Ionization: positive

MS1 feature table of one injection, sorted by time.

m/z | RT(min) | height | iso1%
594.555 | 15.25 | 4.6e1 | -
636.600 | 15.25 | 3.9e1 | -
534.463 | 15.25 | 3.8e1 | -
824.476 | 15.25 | 3.2e1 | -
156.990 | 15.25 | 2.5e1 | -
692.643 | 15.25 | 2.0e1 | -
468.421 | 15.25 | 1.8e1 | -
413.239 | 15.25 | 1.7e1 | -
471.295 | 15.26 | 6.5e1 | -
624.590 | 15.26 | 3.5e1 | -
642.541 | 15.26 | 1.9e1 | -
548.483 | 15.26 | 4.1e1 | -
639.614 | 15.26 | 1.7e1 | -
186.977 | 15.27 | 6.3e1 | -
101.512 | 15.27 | 3.9e1 | -
582.554 | 15.27 | 3.7e1 | -
529.206 | 15.27 | 3.0e1 | -
650.599 | 15.27 | 2.7e1 | 67
543.175 | 15.27 | 2.5e1 | -
539.490 | 15.27 | 2.2e1 | -
338.318 | 15.27 | 2.1e1 | -
602.523 | 15.28 | 3.3e1 | -
535.460 | 15.28 | 2.8e1 | -
672.587 | 15.28 | 2.7e1 | -
676.617 | 15.28 | 2.7e1 | -
644.558 | 15.28 | 2.6e1 | -
313.888 | 15.28 | 1.9e1 | -
182.963 | 15.29 | 7.3e1 | -
608.561 | 15.29 | 4.7e1 | -
620.566 | 15.29 | 4.4e1 | -
508.444 | 15.29 | 4.1e1 | -
602.512 | 15.29 | 3.5e1 | -
551.497 | 15.29 | 3.0e1 | -
453.752 | 15.29 | 2.8e1 | -
565.511 | 15.29 | 2.7e1 | -
146.984 | 15.29 | 2.4e1 | -
649.596 | 15.29 | 2.3e1 | -
492.425 | 15.29 | 2.0e1 | -
113.517 | 15.29 | 1.6e1 | -
684.585 | 15.29 | 1.4e1 | -
648.584 | 15.30 | 4.4e1 | -
245.876 | 15.30 | 3.9e1 | -
441.288 | 15.30 | 3.8e1 | -
142.994 | 15.30 | 3.7e1 | -
284.901 | 15.30 | 3.6e1 | -
537.476 | 15.30 | 3.0e1 | -
595.553 | 15.30 | 2.9e1 | -
549.487 | 15.30 | 2.5e1 | -
256.903 | 15.30 | 1.8e1 | -
559.087 | 15.31 | 6.7e1 | -
552.502 | 15.31 | 5.6e1 | -
579.526 | 15.31 | 2.7e1 | -
114.017 | 15.31 | 2.6e1 | -
678.652 | 15.31 | 2.3e1 | -
575.483 | 15.31 | 2.2e1 | -
521.458 | 15.31 | 1.7e1 | -
592.223 | 15.31 | 6.6e1 | -
580.537 | 15.31 | 4.9e1 | -
588.503 | 15.31 | 3.4e1 | -
512.490 | 15.31 | 3.1e1 | -
506.432 | 15.31 | 2.3e1 | -
647.575 | 15.31 | 1.9e1 | -
525.478 | 15.31 | 1.8e1 | -
588.494 | 15.32 | 3.6e1 | -
114.021 | 15.32 | 2.8e1 | -
270.268 | 15.32 | 2.6e1 | -
601.383 | 15.32 | 2.5e1 | -
871.437 | 15.32 | 2.4e1 | -
558.451 | 15.32 | 2.1e1 | -
244.876 | 15.32 | 1.6e1 | -
508.454 | 15.33 | 3.8e1 | -
101.014 | 15.33 | 3.5e1 | -
496.448 | 15.33 | 3.4e1 | -
765.384 | 15.33 | 2.3e1 | -
600.368 | 15.34 | 6.8e1 | -
617.372 | 15.34 | 5.3e1 | -
690.633 | 15.34 | 4.3e1 | -
565.517 | 15.34 | 2.8e1 | -
619.543 | 15.34 | 2.2e1 | -
427.277 | 15.35 | 6.9e1 | 32
552.509 | 15.35 | 6.2e1 | -
606.551 | 15.35 | 5.4e1 | -
145.957 | 15.35 | 5.3e1 | -
632.567 | 15.35 | 3.7e1 | -
577.507 | 15.35 | 3.1e1 | -
702.615 | 15.35 | 3.0e1 | -
675.615 | 15.35 | 1.7e1 | -
550.499 | 15.36 | 6.2e1 | -
646.567 | 15.36 | 3.3e1 | -
591.524 | 15.36 | 3.1e1 | -
603.521 | 15.36 | 2.7e1 | -
572.473 | 15.36 | 2.4e1 | -
137.967 | 15.36 | 1.5e1 | -
566.523 | 15.36 | 6.0e1 | -
548.478 | 15.36 | 5.6e1 | -
534.464 | 15.36 | 4.6e1 | -
608.571 | 15.36 | 4.5e1 | -
520.446 | 15.36 | 3.5e1 | -
284.898 | 15.36 | 2.9e1 | -
649.590 | 15.36 | 2.8e1 | -
672.574 | 15.36 | 2.2e1 | -
492.410 | 15.36 | 2.0e1 | -
338.324 | 15.36 | 1.7e1 | -
147.942 | 15.36 | 1.5e1 | -
576.501 | 15.37 | 6.1e1 | -
560.478 | 15.37 | 4.0e1 | 47
512.477 | 15.37 | 3.9e1 | 49
546.454 | 15.37 | 3.5e1 | -
656.568 | 15.37 | 2.7e1 | -
521.443 | 15.37 | 2.0e1 | -
587.483 | 15.37 | 1.7e1 | -
496.453 | 15.38 | 3.8e1 | -
337.258 | 15.38 | 3.7e1 | -
284.905 | 15.38 | 3.4e1 | -
593.544 | 15.38 | 3.0e1 | -
637.590 | 15.38 | 2.7e1 | -
241.873 | 15.38 | 2.4e1 | -
765.403 | 15.38 | 2.2e1 | -
504.421 | 15.38 | 2.0e1 | -
584.552 | 15.38 | 1.8e1 | -
500.488 | 15.38 | 1.7e1 | -
101.971 | 15.38 | 1.6e1 | -
142.989 | 15.39 | 4.4e1 | -
610.573 | 15.39 | 3.4e1 | -
515.319 | 15.39 | 3.0e1 | -
611.588 | 15.39 | 1.9e1 | -
114.018 | 15.39 | 1.9e1 | -
617.519 | 15.39 | 1.9e1 | -
449.237 | 15.39 | 1.8e1 | -
524.478 | 15.40 | 5.6e1 | -
539.495 | 15.40 | 2.8e1 | -
601.498 | 15.40 | 2.0e1 | -
286.903 | 15.40 | 1.8e1 | -
535.464 | 15.41 | 2.1e1 | -
562.488 | 15.42 | 5.2e1 | 59
510.462 | 15.42 | 5.0e1 | -
590.519 | 15.42 | 5.0e1 | -
636.590 | 15.42 | 4.5e1 | -
498.466 | 15.42 | 2.6e1 | -
661.588 | 15.42 | 2.1e1 | -
113.969 | 15.42 | 2.1e1 | -
103.961 | 15.42 | 1.7e1 | -
571.427 | 15.42 | 1.5e1 | -
580.532 | 15.42 | 5.5e1 | -
620.558 | 15.42 | 5.1e1 | -
556.527 | 15.42 | 1.9e1 | -
564.502 | 15.43 | 7.0e1 | -
565.511 | 15.43 | 4.7e1 | -
313.261 | 15.43 | 4.3e1 | -
141.957 | 15.43 | 3.2e1 | -
482.430 | 15.43 | 2.9e1 | -
570.566 | 15.43 | 2.7e1 | -
158.966 | 15.43 | 2.4e1 | -
547.467 | 15.43 | 2.3e1 | -
229.131 | 15.43 | 1.7e1 | -
592.539 | 15.44 | 6.2e1 | -
115.970 | 15.44 | 4.4e1 | -
337.252 | 15.44 | 3.4e1 | -
577.505 | 15.44 | 2.7e1 | -
584.465 | 15.44 | 2.1e1 | -
468.428 | 15.44 | 2.0e1 | -
529.219 | 15.44 | 1.8e1 | -
587.472 | 15.44 | 1.6e1 | -
608.564 | 15.45 | 6.4e1 | -
526.487 | 15.45 | 5.1e1 | -
690.631 | 15.45 | 2.7e1 | -
532.236 | 15.45 | 1.5e1 | -
101.964 | 15.45 | 1.5e1 | -
383.252 | 15.46 | 5.7e1 | -
588.491 | 15.46 | 3.7e1 | -
678.620 | 15.46 | 3.2e1 | -
674.596 | 15.46 | 3.0e1 | -
384.270 | 15.46 | 1.9e1 | -
540.513 | 15.47 | 5.8e1 | -
618.541 | 15.47 | 5.7e1 | -
186.979 | 15.47 | 4.6e1 | -
142.989 | 15.47 | 3.6e1 | -
506.443 | 15.47 | 2.8e1 | -
647.578 | 15.47 | 2.4e1 | -
530.427 | 15.47 | 1.5e1 | -
632.553 | 15.47 | 4.9e1 | -
572.471 | 15.47 | 3.3e1 | -
484.454 | 15.47 | 2.6e1 | -
702.631 | 15.47 | 2.6e1 | -
110.025 | 15.47 | 2.6e1 | -
511.475 | 15.47 | 1.9e1 | -
286.897 | 15.47 | 1.5e1 | -
524.477 | 15.48 | 5.1e1 | -
582.553 | 15.48 | 4.1e1 | -
638.597 | 15.48 | 3.7e1 | -
532.449 | 15.48 | 3.1e1 | -
645.558 | 15.48 | 2.2e1 | -
615.525 | 15.48 | 1.7e1 | -
562.496 | 15.49 | 6.8e1 | -
602.521 | 15.49 | 4.7e1 | -
596.562 | 15.49 | 4.3e1 | -
546.458 | 15.50 | 3.9e1 | -
577.502 | 15.50 | 3.8e1 | -
555.528 | 15.50 | 2.6e1 | -
146.982 | 15.50 | 2.3e1 | -
